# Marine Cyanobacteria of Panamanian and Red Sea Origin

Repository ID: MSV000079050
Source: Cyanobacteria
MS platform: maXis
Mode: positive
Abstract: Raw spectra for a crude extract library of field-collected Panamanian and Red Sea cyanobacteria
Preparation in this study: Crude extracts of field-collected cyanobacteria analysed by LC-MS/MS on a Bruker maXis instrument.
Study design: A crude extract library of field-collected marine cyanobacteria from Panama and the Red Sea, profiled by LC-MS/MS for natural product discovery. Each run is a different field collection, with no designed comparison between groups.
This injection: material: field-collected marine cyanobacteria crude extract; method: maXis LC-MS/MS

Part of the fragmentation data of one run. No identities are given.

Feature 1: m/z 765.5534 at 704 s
peak_list:
- {mz: 122.0570, intensity: 1427}
- {mz: 135.0850, intensity: 759}
- {mz: 166.0796, intensity: 786}
- {mz: 169.1022, intensity: 746}
- {mz: 184.0731, intensity: 916}
- {mz: 190.1039, intensity: 759}
- {mz: 224.1074, intensity: 955}
- {mz: 249.1119, intensity: 759}
- {mz: 259.0946, intensity: 759}
- {mz: 307.2674, intensity: 1008}
- {mz: 358.2151, intensity: 930}
- {mz: 433.2166, intensity: 681}
- {mz: 500.3948, intensity: 1492}
- {mz: 515.2484, intensity: 1322}
- {mz: 611.8228, intensity: 772}
- {mz: 703.4159, intensity: 969}
- {mz: 761.5314, intensity: 890}
- {mz: 761.5920, intensity: 772}
- {mz: 762.4688, intensity: 694}
- {mz: 762.6133, intensity: 1414}
- {mz: 763.4625, intensity: 1871}
- {mz: 765.5504, intensity: 10000}

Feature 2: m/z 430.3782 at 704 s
peak_list:
- {mz: 122.0987, intensity: 1292}
- {mz: 125.0557, intensity: 1111}
- {mz: 125.1331, intensity: 1247}
- {mz: 135.1150, intensity: 1972}
- {mz: 157.0995, intensity: 1315}
- {mz: 159.1187, intensity: 1950}
- {mz: 160.1212, intensity: 1360}
- {mz: 161.1307, intensity: 1020}
- {mz: 163.1423, intensity: 952}
- {mz: 171.1073, intensity: 1519}
- {mz: 185.1281, intensity: 1678}
- {mz: 198.1357, intensity: 952}
- {mz: 199.1455, intensity: 1587}
- {mz: 201.1639, intensity: 1111}
- {mz: 203.1480, intensity: 1270}
- {mz: 278.0807, intensity: 1338}
- {mz: 383.3617, intensity: 1134}
- {mz: 411.3681, intensity: 1088}
- {mz: 427.2921, intensity: 1383}
- {mz: 427.8699, intensity: 1134}
- {mz: 428.8351, intensity: 1292}
- {mz: 430.3773, intensity: 10000}

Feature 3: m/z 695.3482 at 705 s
peak_list:
- {mz: 376.2354, intensity: 470}
- {mz: 390.2473, intensity: 1329}
- {mz: 433.2453, intensity: 571}
- {mz: 448.2614, intensity: 826}
- {mz: 491.2123, intensity: 611}
- {mz: 493.2530, intensity: 1504}
- {mz: 494.2663, intensity: 839}
- {mz: 521.2888, intensity: 812}
- {mz: 522.2821, intensity: 457}
- {mz: 565.2819, intensity: 987}
- {mz: 566.2793, intensity: 1283}
- {mz: 575.2633, intensity: 920}
- {mz: 576.2626, intensity: 497}
- {mz: 579.2943, intensity: 718}
- {mz: 582.3032, intensity: 483}
- {mz: 592.2502, intensity: 564}
- {mz: 593.3051, intensity: 786}
- {mz: 594.3188, intensity: 4922}
- {mz: 595.3260, intensity: 1323}
- {mz: 649.2960, intensity: 725}
- {mz: 693.4598, intensity: 718}
- {mz: 695.3447, intensity: 10000}

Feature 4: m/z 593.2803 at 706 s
peak_list:
- {mz: 406.2175, intensity: 198}
- {mz: 420.2301, intensity: 588}
- {mz: 421.2359, intensity: 607}
- {mz: 449.2684, intensity: 188}
- {mz: 475.2474, intensity: 305}
- {mz: 488.2177, intensity: 263}
- {mz: 503.2450, intensity: 5361}
- {mz: 504.2463, intensity: 1932}
- {mz: 505.2484, intensity: 546}
- {mz: 521.2874, intensity: 268}
- {mz: 549.2859, intensity: 1750}
- {mz: 550.2865, intensity: 591}
- {mz: 551.2899, intensity: 184}
- {mz: 565.2815, intensity: 665}
- {mz: 566.2843, intensity: 173}
- {mz: 590.4465, intensity: 323}
- {mz: 591.3873, intensity: 1083}
- {mz: 593.2752, intensity: 10000}

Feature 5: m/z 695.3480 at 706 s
peak_list:
- {mz: 390.2392, intensity: 424}
- {mz: 448.2613, intensity: 679}
- {mz: 475.2091, intensity: 435}
- {mz: 493.2631, intensity: 1144}
- {mz: 495.2597, intensity: 504}
- {mz: 502.2294, intensity: 569}
- {mz: 521.2891, intensity: 954}
- {mz: 522.2890, intensity: 744}
- {mz: 548.2806, intensity: 809}
- {mz: 565.2821, intensity: 1523}
- {mz: 566.2870, intensity: 664}
- {mz: 575.2592, intensity: 1059}
- {mz: 576.2735, intensity: 929}
- {mz: 579.2972, intensity: 944}
- {mz: 580.3071, intensity: 670}
- {mz: 593.3133, intensity: 1169}
- {mz: 594.3209, intensity: 4990}
- {mz: 595.3241, intensity: 1564}
- {mz: 621.3035, intensity: 609}
- {mz: 649.2999, intensity: 734}
- {mz: 693.4667, intensity: 1244}
- {mz: 695.3430, intensity: 10000}

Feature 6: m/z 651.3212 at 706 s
peak_list:
- {mz: 196.1956, intensity: 295}
- {mz: 198.1309, intensity: 309}
- {mz: 321.0354, intensity: 323}
- {mz: 435.2218, intensity: 414}
- {mz: 463.2108, intensity: 614}
- {mz: 477.2285, intensity: 533}
- {mz: 478.2352, intensity: 604}
- {mz: 550.2532, intensity: 552}
- {mz: 560.2908, intensity: 333}
- {mz: 561.2848, intensity: 676}
- {mz: 562.2925, intensity: 319}
- {mz: 563.2977, intensity: 518}
- {mz: 564.2665, intensity: 457}
- {mz: 577.2786, intensity: 338}
- {mz: 578.2852, intensity: 3369}
- {mz: 579.2946, intensity: 1366}
- {mz: 580.2870, intensity: 471}
- {mz: 623.2927, intensity: 461}
- {mz: 634.3098, intensity: 333}
- {mz: 648.4341, intensity: 323}
- {mz: 649.4442, intensity: 309}
- {mz: 651.3187, intensity: 10000}

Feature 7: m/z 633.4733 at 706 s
peak_list:
- {mz: 143.0803, intensity: 188}
- {mz: 147.1222, intensity: 276}
- {mz: 156.1697, intensity: 238}
- {mz: 159.0811, intensity: 243}
- {mz: 338.2140, intensity: 247}
- {mz: 358.2361, intensity: 176}
- {mz: 376.2315, intensity: 351}
- {mz: 426.3391, intensity: 251}
- {mz: 503.2897, intensity: 264}
- {mz: 507.3305, intensity: 305}
- {mz: 521.3068, intensity: 314}
- {mz: 561.2916, intensity: 318}
- {mz: 562.2828, intensity: 172}
- {mz: 612.4480, intensity: 176}
- {mz: 618.6082, intensity: 209}
- {mz: 630.4510, intensity: 619}
- {mz: 631.0258, intensity: 213}
- {mz: 631.3772, intensity: 217}
- {mz: 631.4429, intensity: 636}
- {mz: 633.4716, intensity: 10000}

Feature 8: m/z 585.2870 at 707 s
peak_list:
- {mz: 145.8504, intensity: 3291}
- {mz: 164.1035, intensity: 3081}
- {mz: 177.0883, intensity: 3672}
- {mz: 177.1114, intensity: 2448}
- {mz: 181.0480, intensity: 4641}
- {mz: 193.1189, intensity: 3840}
- {mz: 199.0966, intensity: 2152}
- {mz: 211.0609, intensity: 2025}
- {mz: 216.1451, intensity: 2617}
- {mz: 253.0655, intensity: 3713}
- {mz: 283.2719, intensity: 2405}
- {mz: 284.2979, intensity: 2109}
- {mz: 309.1279, intensity: 2659}
- {mz: 364.1759, intensity: 2405}
- {mz: 376.3565, intensity: 2405}
- {mz: 381.2686, intensity: 4346}
- {mz: 439.2627, intensity: 2617}
- {mz: 441.3244, intensity: 2996}
- {mz: 463.2969, intensity: 3967}
- {mz: 493.8223, intensity: 2405}
- {mz: 583.5209, intensity: 3501}
- {mz: 585.2812, intensity: 10000}

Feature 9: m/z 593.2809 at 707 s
peak_list:
- {mz: 420.2305, intensity: 745}
- {mz: 421.2364, intensity: 522}
- {mz: 475.2475, intensity: 264}
- {mz: 488.2211, intensity: 297}
- {mz: 503.2452, intensity: 7368}
- {mz: 504.2475, intensity: 2142}
- {mz: 505.2497, intensity: 520}
- {mz: 521.2874, intensity: 401}
- {mz: 549.2858, intensity: 2642}
- {mz: 550.2884, intensity: 1187}
- {mz: 551.2909, intensity: 385}
- {mz: 565.2800, intensity: 570}
- {mz: 566.2806, intensity: 257}
- {mz: 590.4482, intensity: 419}
- {mz: 591.3846, intensity: 912}
- {mz: 593.2767, intensity: 10000}

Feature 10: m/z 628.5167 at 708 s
peak_list:
- {mz: 107.0839, intensity: 2303}
- {mz: 121.0623, intensity: 3708}
- {mz: 163.1504, intensity: 3259}
- {mz: 173.1470, intensity: 2416}
- {mz: 230.0546, intensity: 3428}
- {mz: 258.1952, intensity: 2360}
- {mz: 265.1394, intensity: 2642}
- {mz: 289.1836, intensity: 2529}
- {mz: 290.8974, intensity: 3708}
- {mz: 321.1525, intensity: 2247}
- {mz: 344.2036, intensity: 2979}
- {mz: 359.2285, intensity: 4214}
- {mz: 376.2273, intensity: 3877}
- {mz: 390.2390, intensity: 3708}
- {mz: 456.3120, intensity: 3652}
- {mz: 485.3503, intensity: 4663}
- {mz: 612.4480, intensity: 3989}
- {mz: 625.2694, intensity: 2472}
- {mz: 625.3244, intensity: 5508}
- {mz: 625.3700, intensity: 2247}
- {mz: 626.3698, intensity: 5337}
- {mz: 628.5092, intensity: 10000}

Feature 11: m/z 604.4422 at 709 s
peak_list:
- {mz: 97.0101, intensity: 907}
- {mz: 132.0850, intensity: 699}
- {mz: 141.0361, intensity: 1140}
- {mz: 149.0405, intensity: 777}
- {mz: 163.0692, intensity: 1024}
- {mz: 179.1055, intensity: 1309}
- {mz: 190.0592, intensity: 712}
- {mz: 251.0872, intensity: 777}
- {mz: 276.1593, intensity: 1646}
- {mz: 304.1563, intensity: 920}
- {mz: 322.1665, intensity: 4299}
- {mz: 344.2032, intensity: 1865}
- {mz: 376.2291, intensity: 10000}
- {mz: 377.2318, intensity: 2500}
- {mz: 434.2984, intensity: 764}
- {mz: 460.2290, intensity: 933}
- {mz: 543.2165, intensity: 1114}
- {mz: 545.2254, intensity: 751}
- {mz: 601.4330, intensity: 790}
- {mz: 602.4619, intensity: 972}
- {mz: 602.5620, intensity: 816}
- {mz: 604.4365, intensity: 1787}

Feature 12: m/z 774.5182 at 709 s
peak_list:
- {mz: 202.1204, intensity: 844}
- {mz: 249.1119, intensity: 1266}
- {mz: 277.1076, intensity: 1885}
- {mz: 295.1169, intensity: 2644}
- {mz: 314.1385, intensity: 970}
- {mz: 316.1523, intensity: 1140}
- {mz: 334.1648, intensity: 1027}
- {mz: 335.1743, intensity: 1378}
- {mz: 401.4544, intensity: 858}
- {mz: 408.3536, intensity: 914}
- {mz: 482.3231, intensity: 1041}
- {mz: 493.2136, intensity: 1027}
- {mz: 602.3745, intensity: 886}
- {mz: 714.4803, intensity: 2786}
- {mz: 715.4911, intensity: 1182}
- {mz: 716.4893, intensity: 900}
- {mz: 717.4511, intensity: 900}
- {mz: 718.4587, intensity: 858}
- {mz: 771.4786, intensity: 858}
- {mz: 772.4996, intensity: 2012}
- {mz: 772.6048, intensity: 1758}
- {mz: 774.5104, intensity: 10000}
